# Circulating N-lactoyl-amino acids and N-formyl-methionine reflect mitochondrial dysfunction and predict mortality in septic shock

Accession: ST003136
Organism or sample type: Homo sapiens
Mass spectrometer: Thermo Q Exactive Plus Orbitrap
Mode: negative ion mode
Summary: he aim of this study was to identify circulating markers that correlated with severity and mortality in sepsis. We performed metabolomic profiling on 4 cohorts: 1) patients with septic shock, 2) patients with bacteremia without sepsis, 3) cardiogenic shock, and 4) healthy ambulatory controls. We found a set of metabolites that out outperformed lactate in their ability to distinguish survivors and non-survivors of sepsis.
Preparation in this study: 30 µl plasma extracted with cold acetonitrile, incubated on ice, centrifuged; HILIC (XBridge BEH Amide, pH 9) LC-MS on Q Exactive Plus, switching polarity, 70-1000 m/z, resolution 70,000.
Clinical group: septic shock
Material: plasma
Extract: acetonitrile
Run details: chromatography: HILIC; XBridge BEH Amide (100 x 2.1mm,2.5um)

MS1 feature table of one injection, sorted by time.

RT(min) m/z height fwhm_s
3.35 241.244 9.2e4 13
3.35 93.046 8.1e4 11
3.35 352.104 8.0e4 13
3.35 202.032 7.5e4 6
3.37 185.022 5.0e5 11
3.37 179.046 4.3e5 13
3.37 220.061 3.7e5 13
3.37 156.067 3.3e5 24
3.37 283.987 2.4e5 12
3.37 134.037 2.2e5 14
3.37 367.055 2.2e5 8
3.37 276.978 2.1e5 8
3.37 172.062 1.8e5 22
3.37 187.019 1.7e5 9
3.37 119.050 1.6e5 13
3.37 158.939 1.5e5 14
3.37 209.034 1.3e5 7
3.37 241.130 1.3e5 10
3.37 205.044 1.1e5 8
3.37 457.172 9.5e4 9
3.37 162.843 9.4e4 20
3.37 158.021 8.3e4 25
3.39 346.092 1.1e6 8
3.39 310.116 8.8e5 9
3.39 252.942 3.5e5 22
3.39 282.052 1.6e5 8
3.39 312.908 1.4e5 20
3.39 253.019 1.2e5 8
3.39 164.839 8.9e4 13
3.39 70.265 6.3e4 6
3.41 208.935 4.4e5 13
3.41 330.919 3.2e5 13
3.41 210.932 1.8e5 13
3.41 381.050 1.5e5 21
3.41 385.028 1.2e5 7
3.41 329.923 6.6e4 14
3.41 314.905 6.1e4 17
3.41 156.012 5.8e4 18
3.43 276.055 3.2e5 11
3.43 258.921 2.5e5 19
3.43 158.034 1.5e5 8
3.43 516.145 1.4e5 8
3.43 254.939 1.4e5 20
3.43 166.984 9.3e4 20
3.43 162.042 7.4e4 7
3.43 251.945 7.4e4 18
3.43 200.951 6.3e4 17
3.45 114.031 9.2e5 8
3.45 193.013 6.5e5 9
3.45 97.005 5.1e5 9
3.45 195.010 2.4e5 7
3.45 140.010 7.9e4 8
3.45 350.076 7.8e4 5
3.45 222.114 4.7e4 9
3.47 137.036 5.9e5 18
3.47 293.055 6.1e4 8
3.47 257.078 4.4e4 5
3.47 269.078 4.4e4 5
3.49 248.024 3.1e5 12
3.49 240.065 1.8e5 15
3.49 234.931 8.6e4 18
3.49 276.932 7.9e4 15
3.49 242.062 5.3e4 7
3.51 151.040 4.1e5 29
3.51 107.050 1.6e5 28
3.51 411.108 1.3e5 8
3.51 201.027 8.6e4 15
3.51 336.160 7.0e4 13
3.53 198.954 8.4e5 21
3.53 619.289 7.2e5 6
3.53 599.320 9.7e4 8
3.53 172.958 8.1e4 14
3.55 197.958 1.8e5 19
3.55 597.305 1.4e5 6
3.55 199.954 8.9e4 18
3.55 349.096 7.7e4 5
3.55 318.989 5.5e4 6
3.55 152.058 4.9e4 6
3.57 595.289 3.2e5 5
3.57 278.055 1.7e5 8
3.57 313.120 1.1e5 6
3.57 332.077 9.2e4 10
3.57 280.052 6.0e4 6
3.57 283.012 5.8e4 6
3.57 239.060 5.0e4 7
3.57 257.925 5.0e4 13
3.59 295.082 3.6e5 25
3.59 838.005 5.5e4 13
3.59 836.672 4.4e4 13
3.61 465.249 2.1e5 7
3.61 275.107 1.8e5 29
3.61 262.620 1.5e5 5
3.61 216.029 8.3e4 6
3.61 184.050 6.7e4 7
3.61 220.887 6.1e4 14
3.61 287.090 4.8e4 7
3.63 350.088 6.0e5 22
3.63 160.842 4.9e5 8
3.63 263.628 4.4e5 6
3.63 462.177 4.1e5 7
3.63 528.264 2.9e5 5
3.63 267.035 1.9e5 21
3.63 455.156 1.9e5 6
3.63 267.099 1.7e5 6
3.63 232.976 1.5e5 6
3.63 195.114 1.5e5 8
3.63 197.058 1.2e5 6
3.63 337.099 8.3e4 7
3.63 153.019 7.8e4 6
3.63 511.255 6.9e4 6
3.63 244.041 6.1e4 5
3.63 278.938 5.6e4 11
3.63 266.039 4.8e4 11
3.65 277.096 5.9e5 9
3.65 162.839 4.9e5 15
3.65 242.117 4.4e5 7
3.65 140.976 3.5e5 22
3.65 252.088 3.3e5 9
3.65 295.130 3.1e5 7
3.65 335.102 2.8e5 12
3.65 313.093 2.4e5 7
3.65 363.166 2.3e5 8
3.65 197.129 1.9e5 5
3.65 223.109 1.4e5 6
3.65 164.836 1.4e5 13
3.65 375.130 1.2e5 5
3.65 178.018 7.9e4 5
3.67 139.985 8.1e5 9
3.67 126.031 7.3e5 17
3.67 127.051 5.5e5 8
3.67 335.135 3.4e5 7
3.67 138.056 2.0e5 11
3.67 611.380 1.6e5 6
3.67 154.062 1.2e5 8
3.69 98.036 1.0e6 11
3.69 258.992 9.3e5 7
3.69 101.023 8.1e5 7
3.69 283.119 7.3e5 6
3.69 136.010 7.0e5 9
3.69 283.082 5.5e5 6
3.69 72.943 5.2e5 22
3.69 70.946 5.0e5 22
3.69 124.040 4.7e5 7
3.69 288.779 4.5e5 18
3.69 264.101 4.4e5 6
3.69 142.973 3.3e5 24
3.69 87.973 3.3e5 24
3.69 175.098 2.8e5 6
3.69 89.970 2.2e5 25
3.69 112.015 2.1e5 16
3.69 517.221 2.1e5 5
3.69 293.066 1.4e5 8
3.69 74.940 1.4e5 17
3.69 123.949 1.3e5 19
3.71 117.019 1.1e6 9
3.71 143.035 1.1e6 8
3.71 116.035 1.0e6 9
3.71 222.077 9.4e5 6
3.71 359.135 9.4e5 15
3.71 128.035 9.3e5 11
3.71 362.182 9.1e5 6
3.71 144.067 7.6e5 6
3.71 411.203 7.4e5 7
3.71 248.096 7.0e5 6
3.71 145.051 5.9e5 9
3.71 112.999 5.8e5 14
3.71 88.004 5.7e5 14
3.71 180.013 5.6e5 7
3.71 158.082 5.6e5 7
3.71 105.019 4.7e5 9
3.71 173.082 4.6e5 11
3.71 257.176 4.4e5 6
3.71 77.016 4.2e5 14
3.71 281.249 3.3e5 21
3.71 201.113 3.2e5 7
3.71 119.045 3.1e5 13
3.71 187.098 3.1e5 12
3.71 139.010 2.4e5 6
3.71 108.030 2.3e5 9
3.71 276.055 2.1e5 8
3.71 189.077 1.9e5 6
3.71 198.024 1.8e5 5
3.71 238.072 1.0e5 7
3.73 237.025 9.7e5 3
3.73 347.048 9.3e5 8
3.73 106.981 8.8e5 5
3.73 437.069 8.5e5 5
3.73 125.991 7.5e5 6
3.73 99.045 7.5e5 5
3.73 129.056 7.1e5 24
3.73 179.021 6.8e5 5
3.73 173.046 6.3e5 14
3.73 105.053 6.2e5 6
3.73 129.036 4.8e5 5
3.73 112.986 4.8e5 14
3.73 283.264 4.8e5 16
3.73 203.023 4.6e5 6
3.73 275.095 4.2e5 6
3.73 203.997 4.1e5 5
3.73 153.042 3.7e5 6
